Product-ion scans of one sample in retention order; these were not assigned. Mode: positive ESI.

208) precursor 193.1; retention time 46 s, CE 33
strong (>30%): 146.9 157.0
medium (5-30%): 164.9 174.9
weak (<5%): 129.0 139.0 164.1 174.3

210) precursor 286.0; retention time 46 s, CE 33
strong (>30%): 123.9
medium (5-30%): 250.9 268.8

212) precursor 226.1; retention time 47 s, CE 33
strong (>30%): 123.9
medium (5-30%): 102.9 125.0
weak (<5%): 84.9

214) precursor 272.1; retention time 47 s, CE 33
strong (>30%): 254.9
weak (<5%): 253.2

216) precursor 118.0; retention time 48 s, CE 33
strong (>30%): 101.0 118.0
medium (5-30%): 100.1

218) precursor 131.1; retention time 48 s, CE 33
strong (>30%): 113.9
medium (5-30%): 131.0

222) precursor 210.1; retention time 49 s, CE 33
strong (>30%): 193.0

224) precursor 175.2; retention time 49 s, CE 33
strong (>30%): 111.9 128.0 128.9 157.0
medium (5-30%): 84.1
weak (<5%): 69.9 114.9 115.9 140.0 158.1

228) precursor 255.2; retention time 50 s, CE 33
strong (>30%): 122.9

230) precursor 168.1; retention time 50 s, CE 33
strong (>30%): 151.0
medium (5-30%): 120.9 122.0 149.1 150.1
weak (<5%): 139.0 140.1

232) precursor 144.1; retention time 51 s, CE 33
strong (>30%): 83.9 144.0
medium (5-30%): 125.0 127.0
weak (<5%): 84.9 126.0

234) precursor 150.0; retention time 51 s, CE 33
strong (>30%): 150.0
weak (<5%): 103.0 120.9 122.0 123.0 131.1 132.0 133.1

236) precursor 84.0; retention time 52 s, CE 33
strong (>30%): 83.9

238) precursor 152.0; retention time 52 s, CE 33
strong (>30%): 135.0
medium (5-30%): 123.0
weak (<5%): 124.0 132.8 134.1 152.1

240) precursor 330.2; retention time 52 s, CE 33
strong (>30%): 259.0 294.6 295.2
medium (5-30%): 241.0 277.0 313.1
weak (<5%): 162.8 198.0 217.0 312.1

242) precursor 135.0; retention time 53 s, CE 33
strong (>30%): 89.0 106.8 135.1
medium (5-30%): 88.4 115.9 116.9

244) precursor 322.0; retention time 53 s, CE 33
strong (>30%): 278.1

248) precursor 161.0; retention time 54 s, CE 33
strong (>30%): 130.0
medium (5-30%): 131.1 161.1
weak (<5%): 118.0 132.0 133.0 143.0 143.9

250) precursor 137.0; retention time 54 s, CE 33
strong (>30%): 136.0
medium (5-30%): 136.9

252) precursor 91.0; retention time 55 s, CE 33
strong (>30%): 89.9 91.0

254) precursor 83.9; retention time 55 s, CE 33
strong (>30%): 84.0

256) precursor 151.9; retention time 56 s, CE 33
strong (>30%): 134.9 152.0
medium (5-30%): 122.9
weak (<5%): 109.0 110.1 123.9 133.2 136.0

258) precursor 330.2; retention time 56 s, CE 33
strong (>30%): 295.0
medium (5-30%): 259.1 277.0 312.9
weak (<5%): 162.9 198.1 241.1 258.5

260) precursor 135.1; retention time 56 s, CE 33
strong (>30%): 89.0 107.0
medium (5-30%): 88.1 106.3 115.9 116.8
weak (<5%): 74.0 117.9

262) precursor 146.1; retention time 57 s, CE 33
strong (>30%): 86.8 103.9 128.0 146.0
medium (5-30%): 59.9 85.9 127.0 129.0

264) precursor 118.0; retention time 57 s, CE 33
strong (>30%): 72.0 118.0

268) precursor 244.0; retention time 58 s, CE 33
strong (>30%): 111.9
weak (<5%): 84.0

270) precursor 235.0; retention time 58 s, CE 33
strong (>30%): 117.9
medium (5-30%): 188.9 189.9 217.1
weak (<5%): 72.0 179.0 206.9 216.2 218.1 226.3 235.1

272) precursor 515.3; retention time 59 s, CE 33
strong (>30%): 341.3 458.3
medium (5-30%): 258.1 284.2 297.2 342.4 432.3 433.4 459.3 469.4 470.4 472.4 497.4 498.5

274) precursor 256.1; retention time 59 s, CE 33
strong (>30%): 124.0

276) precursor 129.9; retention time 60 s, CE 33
strong (>30%): 129.9
medium (5-30%): 84.9 111.9
weak (<5%): 83.9 110.9

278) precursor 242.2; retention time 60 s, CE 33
strong (>30%): 224.9

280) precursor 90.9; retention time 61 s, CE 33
strong (>30%): 90.9
medium (5-30%): 72.9
weak (<5%): 61.7

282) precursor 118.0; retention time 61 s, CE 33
strong (>30%): 71.9 118.0
weak (<5%): 98.9 99.8 100.9

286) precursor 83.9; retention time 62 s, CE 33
strong (>30%): 83.8

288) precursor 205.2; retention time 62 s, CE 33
strong (>30%): 170.0 186.0 187.1
medium (5-30%): 169.1 187.9
weak (<5%): 144.9 149.1 174.2

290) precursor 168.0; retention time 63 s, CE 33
strong (>30%): 150.0

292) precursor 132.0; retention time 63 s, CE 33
strong (>30%): 132.0
medium (5-30%): 86.9
weak (<5%): 68.8 112.9 114.0

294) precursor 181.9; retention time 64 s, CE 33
strong (>30%): 133.1 134.0 135.1
medium (5-30%): 163.1 164.0 165.1
weak (<5%): 136.1 161.0 162.0

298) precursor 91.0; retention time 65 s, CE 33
strong (>30%): 90.8
medium (5-30%): 72.9
weak (<5%): 62.0 72.0 74.0

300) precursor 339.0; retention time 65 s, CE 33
strong (>30%): 170.0
medium (5-30%): 124.0 153.0

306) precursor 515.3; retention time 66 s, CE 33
strong (>30%): 341.3 432.3 458.3 472.3
medium (5-30%): 258.1 284.2 295.3 342.3 433.3 459.3 469.4 473.4 484.3 497.4

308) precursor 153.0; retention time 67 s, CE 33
strong (>30%): 135.9
medium (5-30%): 107.1

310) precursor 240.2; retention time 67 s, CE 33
strong (>30%): 197.1
medium (5-30%): 198.1 211.2
weak (<5%): 133.0 212.2 223.1

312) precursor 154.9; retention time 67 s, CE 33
strong (>30%): 108.0 136.9 137.9
medium (5-30%): 106.9 108.9

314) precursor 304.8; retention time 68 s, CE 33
strong (>30%): 153.0
medium (5-30%): 136.1
weak (<5%): 107.0

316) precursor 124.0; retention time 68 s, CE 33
strong (>30%): 123.8
medium (5-30%): 122.9

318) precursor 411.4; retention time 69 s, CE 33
strong (>30%): 295.3 354.4
medium (5-30%): 296.3 323.3 328.4 329.4 342.2 355.4 368.4 369.3 380.4 381.4
weak (<5%): 266.2 292.3

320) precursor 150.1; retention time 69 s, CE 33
strong (>30%): 103.9 132.1 132.9
medium (5-30%): 105.9 123.0 150.1
weak (<5%): 122.2 130.0 131.1

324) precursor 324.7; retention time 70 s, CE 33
strong (>30%): 163.0 278.1 306.2 307.3
medium (5-30%): 240.3 242.3 253.3 257.8 263.3 279.3 289.1 294.2 296.2 297.2

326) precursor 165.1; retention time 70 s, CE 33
strong (>30%): 107.1 133.0
medium (5-30%): 83.9 84.9 106.0 121.0 131.1 132.2
weak (<5%): 95.0 119.9 130.1 134.0

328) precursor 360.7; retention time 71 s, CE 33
strong (>30%): 163.1 314.0 324.4 325.2 328.2 341.5 342.2 342.9
medium (5-30%): 162.2 199.1 322.0 323.3 343.7 351.1

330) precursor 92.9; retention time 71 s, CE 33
strong (>30%): 93.0
medium (5-30%): 83.7
weak (<5%): 74.8

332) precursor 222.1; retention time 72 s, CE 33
strong (>30%): 186.7
medium (5-30%): 112.9 169.0 204.1 204.9

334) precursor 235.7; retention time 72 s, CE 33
strong (>30%): 159.1 179.1 189.0 189.9 204.0 217.2 218.1
medium (5-30%): 176.1 191.0 202.9 207.0 207.9 219.0 226.1

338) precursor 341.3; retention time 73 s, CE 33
strong (>30%): 258.1 284.1
medium (5-30%): 259.1 272.2 285.2 295.2 297.3 298.3 310.2
weak (<5%): 240.2 266.2 299.3

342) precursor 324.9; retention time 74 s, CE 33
strong (>30%): 163.1
medium (5-30%): 306.5
weak (<5%): 279.3 287.4 288.3 293.1 307.4 308.3

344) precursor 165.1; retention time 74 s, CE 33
strong (>30%): 106.9 132.9
medium (5-30%): 83.8 84.9 105.9 121.0 130.9 132.1 133.9
weak (<5%): 120.0 130.0

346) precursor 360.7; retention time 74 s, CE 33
strong (>30%): 163.0 314.0 325.1 341.8 342.9 344.0 350.9
medium (5-30%): 130.0 160.9 218.8 258.5 316.1 324.3 329.5

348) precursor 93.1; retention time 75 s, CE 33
strong (>30%): 92.9
medium (5-30%): 75.0
weak (<5%): 64.9 90.9

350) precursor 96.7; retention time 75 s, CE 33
strong (>30%): 96.9
weak (<5%): 54.8 69.0

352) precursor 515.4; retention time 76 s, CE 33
strong (>30%): 469.3
medium (5-30%): 341.3 432.3 458.2 470.4 497.4
weak (<5%): 459.4 472.3 484.3 498.5

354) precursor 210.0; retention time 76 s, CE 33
strong (>30%): 192.9
medium (5-30%): 175.0
weak (<5%): 178.0

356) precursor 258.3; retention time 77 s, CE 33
strong (>30%): 235.2 249.3
medium (5-30%): 240.3
weak (<5%): 111.0 129.0 139.0 171.0 236.2

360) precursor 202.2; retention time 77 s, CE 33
strong (>30%): 101.9
medium (5-30%): 61.8 146.0
weak (<5%): 102.9

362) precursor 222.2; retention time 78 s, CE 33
strong (>30%): 186.9
medium (5-30%): 113.0 169.1 204.1 204.8
weak (<5%): 188.0 203.4

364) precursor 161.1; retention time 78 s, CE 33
strong (>30%): 161.0
medium (5-30%): 118.0
weak (<5%): 86.9 99.9 119.1 128.9 130.0 131.9 132.9 142.0 142.9 144.0 146.1 159.0

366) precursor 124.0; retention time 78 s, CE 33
strong (>30%): 106.8
medium (5-30%): 123.9

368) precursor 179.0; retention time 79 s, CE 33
strong (>30%): 132.0
medium (5-30%): 129.9 133.0 148.1 161.0 162.0
weak (<5%): 120.0

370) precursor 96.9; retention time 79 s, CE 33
strong (>30%): 96.9
weak (<5%): 94.8

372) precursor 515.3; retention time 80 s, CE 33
strong (>30%): 341.3 432.3 458.3
medium (5-30%): 284.2 295.2 342.4 433.3 459.2 469.4 472.4 473.5 484.2 497.4
weak (<5%): 297.3

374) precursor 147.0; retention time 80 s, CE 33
strong (>30%): 105.9 129.0 147.1
medium (5-30%): 99.9 100.9 118.2 119.0 127.9 129.9 131.0
weak (<5%): 71.9 101.9 105.3 115.0

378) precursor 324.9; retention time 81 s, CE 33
strong (>30%): 136.0 193.0 307.2
medium (5-30%): 162.0 163.2 175.2 190.0 212.9 227.2 291.9 306.5
weak (<5%): 161.1 279.2 292.9

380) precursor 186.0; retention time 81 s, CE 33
strong (>30%): 169.1
medium (5-30%): 140.1 168.3

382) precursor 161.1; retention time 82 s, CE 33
strong (>30%): 106.9 144.0
medium (5-30%): 132.1 161.1
weak (<5%): 106.0 145.0

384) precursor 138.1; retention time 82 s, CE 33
strong (>30%): 121.0

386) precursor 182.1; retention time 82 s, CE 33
strong (>30%): 165.1
medium (5-30%): 136.0
weak (<5%): 133.9 166.1

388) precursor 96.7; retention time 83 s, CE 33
strong (>30%): 96.8
weak (<5%): 69.0

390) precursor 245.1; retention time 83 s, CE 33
strong (>30%): 112.9

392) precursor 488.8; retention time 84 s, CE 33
strong (>30%): 245.1
weak (<5%): 443.1 445.6 453.3 469.1 470.3 471.4 472.4

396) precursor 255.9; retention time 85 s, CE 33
strong (>30%): 239.0

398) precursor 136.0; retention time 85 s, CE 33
strong (>30%): 118.9 135.9
medium (5-30%): 88.9
weak (<5%): 106.9

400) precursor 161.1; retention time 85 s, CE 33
strong (>30%): 144.0
medium (5-30%): 105.8 106.9 131.9 160.9
weak (<5%): 129.9 143.0 145.1

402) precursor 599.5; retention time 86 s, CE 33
strong (>30%): 219.2 516.4 542.4
medium (5-30%): 188.2 220.3 363.4 437.6 517.5 543.5 556.6 568.4
weak (<5%): 170.0 557.5 581.7

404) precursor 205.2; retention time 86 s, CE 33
strong (>30%): 187.0 188.0
medium (5-30%): 170.0 186.1
weak (<5%): 149.1 169.0

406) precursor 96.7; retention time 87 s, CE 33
strong (>30%): 96.9
weak (<5%): 55.0 69.1 79.0

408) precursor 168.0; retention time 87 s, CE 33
strong (>30%): 125.9 151.0
weak (<5%): 150.0 168.1

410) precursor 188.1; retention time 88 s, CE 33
strong (>30%): 169.9

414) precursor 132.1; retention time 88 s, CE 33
strong (>30%): 85.8
medium (5-30%): 131.9

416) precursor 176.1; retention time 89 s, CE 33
strong (>30%): 130.0
medium (5-30%): 159.0
weak (<5%): 158.0

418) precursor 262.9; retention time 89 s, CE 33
strong (>30%): 132.0
medium (5-30%): 86.0 172.9 186.9 231.0
weak (<5%): 216.1 217.1 245.2 249.0

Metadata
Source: Nicotiana tabacum
Strain: White Burley
Method: LC-MS positive ion mode, Thermo LTQ
Material: leaf
Dataset: M-CMV infected Nicotiana tabacum
